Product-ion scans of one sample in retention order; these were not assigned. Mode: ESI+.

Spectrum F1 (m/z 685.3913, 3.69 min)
m/z, intensidade
685.3914, 100
572.3042, 32
229.1348, 10
573.3058, 9
129.0705, 5
120.0474, 4
183.1245, 4
86.0566, 4
461.2675, 4
429.2392, 4
211.1232, 3
475.2473, 3
110.0360, 3
70.0221, 3

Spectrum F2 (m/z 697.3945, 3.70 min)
m/z, intensidade
183.1240, 100
211.1220, 62
469.2385, 25
326.1949, 24
86.0570, 20
70.0218, 19
229.1352, 18
372.1823, 13
184.1262, 11
470.2398, 10
120.0471, 10
212.1262, 9
376.2139, 8
116.0368, 8

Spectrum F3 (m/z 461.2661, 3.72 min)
m/z, intensidade
389.2419, 100
461.2660, 69
390.2451, 27
391.2480, 4
331.1964, 3
129.0706, 2
110.0360, 1
120.0477, 1
70.0220, 1
86.0566, 1

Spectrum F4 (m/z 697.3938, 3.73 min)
m/z, intensidade
695.3834, 100
183.1241, 45
211.1221, 26
229.1335, 17
129.0691, 13
70.0223, 11
326.1964, 10
120.0470, 10
86.0571, 10
469.2370, 8
263.1217, 7
376.2146, 6
372.1816, 6
136.0446, 5

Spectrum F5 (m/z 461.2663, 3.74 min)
m/z, intensidade
389.2419, 100
461.2659, 65
390.2456, 27
391.2479, 4
331.1964, 2

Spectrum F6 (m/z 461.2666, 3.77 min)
m/z, intensidade
389.2419, 100
461.2659, 60
390.2454, 26
391.2489, 4
387.2255, 3
331.1974, 2
459.2507, 2

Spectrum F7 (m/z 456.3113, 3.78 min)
m/z, intensidade
389.2416, 100
387.2271, 35
131.0387, 8
388.2320, 5
110.0361, 3
120.0473, 3
103.0384, 3
129.0696, 3
84.0414, 2
132.0419, 2
195.0618, 2
70.0222, 2
390.2443, 1
331.1981, 1

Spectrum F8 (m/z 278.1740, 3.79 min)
m/z, intensidade
191.0613, 100
218.0875, 69
233.1124, 64
117.0359, 64
205.0780, 54
105.0339, 53
91.0158, 45
179.0595, 39
155.0568, 38
204.0701, 35
203.0625, 33
178.0521, 33
192.0668, 27
278.1736, 27

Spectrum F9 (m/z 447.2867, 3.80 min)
m/z, intensidade
447.2864, 100
445.2706, 34
130.0334, 2
110.0361, 1
129.0705, 1
120.0485, 1
84.0399, 1
176.0791, 1
86.0570, 1
136.0439, 1
254.1185, 1
272.1312, 1

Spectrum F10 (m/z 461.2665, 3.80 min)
m/z, intensidade
387.2260, 100
389.2418, 98
459.2505, 62
461.2658, 56
390.2451, 28
388.2302, 24
130.0332, 4
110.0359, 4
391.2464, 3
129.0704, 3
337.2377, 3
412.2758, 2
186.0656, 2
120.0464, 2

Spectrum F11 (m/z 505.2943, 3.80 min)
m/z, intensidade
505.2943, 100
447.2870, 18
448.2910, 5
433.2704, 3
389.2450, 2
371.1952, 1
129.0703, 1
331.1968, 1
120.0480, 1
449.2933, 1
110.0360, 1
429.2365, 1
273.1510, 1
434.2732, 1

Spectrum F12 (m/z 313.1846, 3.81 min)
m/z, intensidade
313.1845, 100
271.1349, 16
185.0461, 10
167.0339, 4
272.1368, 2
213.0441, 2
186.0501, 2
110.0361, 1
130.0327, 1
195.0316, 1
120.0477, 1
70.0220, 1
84.0407, 1
140.0184, 1

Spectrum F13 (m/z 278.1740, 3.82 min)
m/z, intensidade
191.0612, 100
218.0870, 68
117.0358, 66
233.1121, 59
105.0338, 56
205.0777, 53
91.0158, 49
155.0567, 39
179.0594, 38
203.0627, 38
204.0697, 35
178.0521, 33
192.0668, 29
129.0375, 24

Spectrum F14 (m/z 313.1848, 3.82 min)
m/z, intensidade
313.1846, 100
271.1345, 19
185.0461, 5
272.1385, 2
167.0331, 2
213.0435, 1
110.0355, 1
130.0337, 1
186.0488, 1
84.0412, 1
195.0302, 1

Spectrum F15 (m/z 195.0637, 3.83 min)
m/z, intensidade
138.0351, 100
110.0359, 26
195.0634, 25
123.0101, 14
130.0334, 9
83.0202, 6
139.0380, 4
109.0042, 4
154.0448, 3
111.0212, 2
98.0234, 2
124.0796, 1
69.0022, 1
132.9273, 1

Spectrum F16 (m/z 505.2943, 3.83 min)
m/z, intensidade
505.2943, 100
447.2865, 23
448.2906, 6
503.2801, 2
120.0469, 2
110.0353, 2
389.2418, 1
129.0698, 1
371.1978, 1
433.2724, 1
331.1989, 1
449.2909, 1
331.1626, 1
429.2356, 1

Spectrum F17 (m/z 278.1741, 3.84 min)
m/z, intensidade
191.0613, 100
218.0875, 65
117.0360, 61
233.1125, 56
205.0781, 56
105.0341, 54
91.0159, 47
203.0625, 36
155.0567, 36
179.0599, 34
204.0699, 34
178.0517, 30
192.0670, 29
278.1741, 24

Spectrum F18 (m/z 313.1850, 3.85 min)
m/z, intensidade
313.1848, 100
271.1348, 17
185.0467, 3
272.1384, 2
167.0326, 1
110.0367, 1
84.0405, 1
129.0698, 1
130.0324, 1
86.0570, 1
213.0421, 1
194.0568, 1
186.0480, 1

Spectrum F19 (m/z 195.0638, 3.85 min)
m/z, intensidade
138.0350, 100
110.0357, 30
195.0637, 29
123.0097, 18
83.0204, 8
130.0331, 8
109.0045, 5
154.0450, 4
139.0372, 4
70.0219, 2
69.0012, 2
111.0201, 2
124.0793, 2
98.0230, 2

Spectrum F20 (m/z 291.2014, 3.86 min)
m/z, intensidade
95.0478, 100
133.0694, 92
147.0865, 92
109.0659, 78
217.1736, 71
161.1047, 64
81.0293, 60
135.0851, 60
105.0342, 56
119.0520, 56
91.0151, 55
107.0509, 49
83.0456, 47
93.0322, 45

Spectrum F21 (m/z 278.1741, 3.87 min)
m/z, intensidade
191.0614, 100
218.0878, 64
117.0359, 60
205.0780, 54
233.1127, 53
105.0339, 51
91.0157, 50
179.0595, 35
155.0572, 34
203.0627, 34
204.0702, 33
178.0519, 30
192.0673, 26
129.0379, 24

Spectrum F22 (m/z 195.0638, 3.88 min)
m/z, intensidade
138.0353, 100
195.0636, 28
110.0362, 25
123.0099, 14
83.0203, 7
139.0386, 5
154.0439, 3
109.0034, 3
98.0226, 2
130.0324, 2
69.0015, 2
70.0219, 2
124.0793, 2
132.9263, 1

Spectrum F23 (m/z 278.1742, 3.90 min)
m/z, intensidade
191.0610, 100
117.0357, 64
218.0869, 61
233.1120, 54
105.0338, 49
205.0780, 47
91.0156, 47
155.0571, 34
179.0596, 33
203.0623, 33
204.0697, 33
178.0520, 30
192.0670, 26
129.0377, 20

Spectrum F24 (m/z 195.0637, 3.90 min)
m/z, intensidade
138.0354, 100
195.0638, 27
110.0359, 24
123.0098, 16
83.0205, 7
109.0050, 4
139.0383, 3
154.0441, 3
70.0223, 3
98.0226, 2
124.0789, 1
69.0009, 1
150.9406, 1
132.9273, 1

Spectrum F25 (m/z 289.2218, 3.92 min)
m/z, intensidade
95.0477, 100
121.0681, 84
133.0695, 80
93.0319, 62
81.0293, 60
109.0658, 58
135.0856, 57
147.0877, 49
107.0505, 45
119.0517, 41
175.1217, 41
159.0889, 41
105.0337, 40
79.0137, 34

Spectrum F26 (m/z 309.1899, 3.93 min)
m/z, intensidade
309.1884, 100
110.0364, 34
269.1186, 21
98.9374, 18
84.0413, 15
307.1434, 15
271.1353, 14
70.0225, 12
127.0558, 9
112.0518, 7
95.0480, 7
120.0464, 7
91.0157, 6
264.1493, 6

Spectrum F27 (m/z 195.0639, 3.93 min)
m/z, intensidade
138.0351, 100
195.0639, 25
110.0361, 21
123.0094, 12
83.0201, 7
139.0374, 4
109.0035, 4
154.0438, 3
124.0785, 2
98.0232, 2
70.0225, 2
69.0010, 1
150.9388, 1
111.0204, 1

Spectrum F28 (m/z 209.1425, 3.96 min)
m/z, intensidade
125.0746, 100
209.1422, 17
82.0122, 13
167.0908, 13
126.0776, 4
149.0772, 3
81.0043, 2
179.0922, 2
83.0201, 2
69.0020, 2
147.0616, 2
191.1300, 2
109.0411, 1
138.0953, 1

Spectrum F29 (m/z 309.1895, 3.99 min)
m/z, intensidade
309.1888, 100
307.1729, 55
110.0357, 22
120.0465, 14
70.0223, 10
98.9391, 10
84.0402, 9
129.0693, 7
271.1327, 6
155.0537, 6
158.0608, 5
95.0479, 5
86.0554, 5
103.0174, 5

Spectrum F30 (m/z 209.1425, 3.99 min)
m/z, intensidade
125.0744, 100
209.1423, 18
167.0906, 14
82.0122, 10
126.0777, 6
149.0774, 3
138.0962, 3
154.0450, 3
70.0225, 3
69.0017, 3
98.0229, 2
179.0923, 2
191.1302, 2
148.0691, 2

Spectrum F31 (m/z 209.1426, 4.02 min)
m/z, intensidade
125.0746, 100
167.0914, 20
209.1430, 18
193.0523, 16
82.0121, 14
169.0492, 13
138.0961, 10
154.0441, 9
70.0221, 8
126.0774, 6
98.0224, 5
167.0340, 3
114.0569, 3
69.0021, 2

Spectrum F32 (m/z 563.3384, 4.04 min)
m/z, intensidade
563.3384, 100
505.3319, 12
506.3343, 3
447.2849, 1
561.3196, 1
429.2389, 1
331.1974, 1
507.3378, 1
371.1953, 1
307.1748, 1
491.3151, 1
389.2401, 1
341.1519, 1
389.2059, 1

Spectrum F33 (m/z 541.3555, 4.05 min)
m/z, intensidade
539.2777, 100
117.0203, 61
129.0705, 21
110.0359, 19
539.7859, 16
120.0480, 15
195.0641, 13
84.0409, 13
70.0227, 11
117.0555, 10
271.1631, 9
186.0641, 9
359.1971, 9
86.0574, 9

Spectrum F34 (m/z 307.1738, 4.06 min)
m/z, intensidade
307.1738, 100
110.0354, 11
84.0411, 5
98.9381, 5
91.0164, 4
269.1292, 4
70.0217, 4
146.0256, 4
120.0482, 4
287.1429, 3
95.0471, 3
116.9552, 3
130.0311, 3
109.0409, 3

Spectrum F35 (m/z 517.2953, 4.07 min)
m/z, intensidade
445.2705, 100
517.2947, 83
446.2758, 26
447.2862, 20
254.1938, 5
448.2890, 3
129.0702, 3
110.0359, 2
120.0469, 2
142.0565, 2
341.1524, 2
387.2288, 2
84.0400, 1
195.0654, 1

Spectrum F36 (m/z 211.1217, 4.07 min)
m/z, intensidade
125.0747, 100
154.0448, 49
169.0487, 48
193.0530, 46
211.1227, 44
70.0222, 44
98.0224, 37
183.1242, 27
138.0968, 27
114.0559, 19
167.0898, 18
209.1417, 16
86.0565, 14
167.0342, 13

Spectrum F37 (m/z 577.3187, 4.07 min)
m/z, intensidade
577.3177, 100
505.2945, 60
506.2971, 17
447.2867, 11
129.0696, 11
110.0350, 8
519.3099, 7
543.3063, 6
136.0447, 6
130.0331, 5
575.2902, 5
120.0477, 4
543.8093, 3
447.2503, 3

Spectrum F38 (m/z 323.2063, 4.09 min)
m/z, intensidade
323.2057, 100
185.0456, 46
110.0353, 22
167.0332, 11
130.0321, 11
84.0401, 10
129.0713, 8
213.0415, 6
120.0497, 6
194.0573, 5
305.1914, 5
321.1658, 4
112.0522, 3
168.0346, 3

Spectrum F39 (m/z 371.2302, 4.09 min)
m/z, intensidade
371.2303, 100
329.1812, 15
330.1839, 4
110.0361, 1
130.0324, 1
287.1372, 1
84.0408, 1
70.0229, 1

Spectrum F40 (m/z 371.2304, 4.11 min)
m/z, intensidade
371.2302, 100
329.1808, 17
330.1842, 3

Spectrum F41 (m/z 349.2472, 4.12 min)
m/z, intensidade
132.0491, 100
113.0250, 91
110.0358, 60
130.0321, 38
192.0773, 35
129.0702, 28
81.0309, 24
115.0412, 24
157.0926, 24
97.0267, 19
84.0402, 18
178.0598, 18
347.2003, 17
86.0575, 16

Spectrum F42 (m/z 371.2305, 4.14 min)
m/z, intensidade
371.2304, 100
329.1808, 17
330.1847, 4

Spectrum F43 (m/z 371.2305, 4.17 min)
m/z, intensidade
371.2301, 100
329.1804, 17
330.1839, 4

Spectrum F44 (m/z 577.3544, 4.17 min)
m/z, intensidade
577.3541, 100
505.3310, 58
506.3336, 17
507.3367, 3
447.2863, 1
389.2387, 1

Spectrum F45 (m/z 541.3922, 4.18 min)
m/z, intensidade
117.0566, 100
539.2902, 54
175.1068, 46
129.0699, 15
506.2854, 14
233.1537, 13
538.2766, 11
157.0945, 11
357.1802, 10
115.0405, 10
99.0431, 10
120.0461, 9
195.0638, 9
538.7851, 8

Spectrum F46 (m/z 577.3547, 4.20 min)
m/z, intensidade
577.3540, 100
505.3311, 59
506.3347, 16
507.3370, 3
447.2880, 1
575.3339, 1

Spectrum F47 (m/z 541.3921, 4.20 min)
m/z, intensidade
539.2881, 100
117.0567, 56
175.1063, 20
99.0433, 11
233.1543, 8
115.0409, 8
110.0362, 8
118.0599, 7
538.7835, 7
129.0697, 7
157.0970, 7
503.3154, 6
195.0623, 6
339.1772, 5

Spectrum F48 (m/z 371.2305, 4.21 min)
m/z, intensidade
371.2298, 100
329.1814, 15
369.2148, 10
110.0361, 6
129.0690, 5
330.1869, 4
70.0228, 3
84.0402, 3
287.1365, 3
98.9390, 2
269.1263, 2
120.0458, 2
130.0325, 2
116.9514, 2

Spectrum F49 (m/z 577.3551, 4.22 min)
m/z, intensidade
577.3543, 100
505.3308, 61
506.3346, 18
575.3379, 4
507.3383, 4
503.3138, 2
447.2848, 1

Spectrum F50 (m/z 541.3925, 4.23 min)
m/z, intensidade
539.2911, 100
117.0574, 30
254.1935, 23
503.3142, 8
175.1067, 8
110.0365, 8
120.0471, 7
129.0708, 6
99.0435, 6
255.1962, 5
195.0638, 5
142.0557, 5
233.1546, 5
84.0412, 5

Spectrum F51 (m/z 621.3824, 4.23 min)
m/z, intensidade
621.3818, 100
540.0029, 30
477.9847, 11
558.0133, 10
393.9623, 7
563.3752, 7
475.9889, 6
455.9825, 5
413.9695, 4
331.9415, 4
415.9640, 4
541.0057, 4
351.9487, 3
564.3780, 2

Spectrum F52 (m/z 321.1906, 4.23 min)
m/z, intensidade
321.1902, 100
174.0649, 18
110.0378, 13
203.0908, 13
84.0411, 12
129.0692, 12
231.1049, 10
86.0572, 10
232.1107, 9
112.0525, 8
289.1159, 8
209.0478, 7
154.0465, 7
134.0273, 6

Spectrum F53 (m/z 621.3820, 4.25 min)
m/z, intensidade
621.3821, 100
540.0032, 39
477.9843, 16
558.0144, 13
475.9880, 9
393.9614, 9
563.3751, 8
455.9810, 8
413.9681, 6
415.9649, 6
541.0063, 5
331.9405, 5
351.9484, 4
289.9284, 3

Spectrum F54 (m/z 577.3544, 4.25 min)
m/z, intensidade
575.3382, 100
577.3538, 75
503.3156, 56
505.3309, 44
504.3180, 20
506.3338, 14
507.3381, 3
129.0702, 2
575.7991, 1
445.2690, 1
195.0637, 1
574.7852, 1
254.1912, 1

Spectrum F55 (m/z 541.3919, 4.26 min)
m/z, intensidade
539.2903, 100
254.1939, 42
110.0363, 22
195.0640, 18
117.0575, 17
120.0472, 13
303.1085, 10
222.9459, 10
86.0212, 10
171.0480, 9
316.9530, 9
295.0957, 9
136.0439, 8
175.1033, 8

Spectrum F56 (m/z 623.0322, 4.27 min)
m/z, intensidade
621.3820, 100
540.0039, 88
623.0314, 65
477.9837, 32
558.0146, 30
393.9618, 24
475.9881, 22
455.9818, 19
413.9702, 16
415.9648, 13
331.9422, 12
541.0067, 9
351.9492, 9
563.3757, 8

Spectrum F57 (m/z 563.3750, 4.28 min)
m/z, intensidade
561.3589, 100
563.3741, 96
355.2024, 2
110.0352, 1
373.2143, 1
503.3138, 1
371.1153, 1

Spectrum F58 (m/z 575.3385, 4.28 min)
m/z, intensidade
575.3383, 100
503.3155, 70
504.3182, 21
505.3299, 15
506.3318, 2
521.3281, 2
254.1940, 2
131.0394, 2
86.0561, 2
406.3038, 1
129.0697, 1
445.2711, 1
110.0372, 1
295.0921, 1

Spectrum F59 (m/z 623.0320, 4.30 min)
m/z, intensidade
540.0032, 100
623.0316, 81
477.9845, 37
558.0145, 32
475.9883, 25
621.3813, 24
393.9627, 23
455.9819, 21
415.9647, 16
413.9691, 15
331.9419, 12
351.9492, 11
541.0063, 9
620.3699, 8

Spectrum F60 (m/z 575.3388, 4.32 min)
m/z, intensidade
575.3381, 100
503.3166, 60
505.3308, 18
504.3185, 17
572.3211, 6
506.3341, 5
129.0710, 5
195.0629, 4
571.7835, 4
571.8203, 4
573.3313, 4
110.0368, 3
535.8160, 3
536.3119, 3

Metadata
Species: Paenibacillus
Instrument: impact HD
Treatment: no additive
Medium: Nutrient Broth
Material: bacterial culture extract
Time: 96 h
Project: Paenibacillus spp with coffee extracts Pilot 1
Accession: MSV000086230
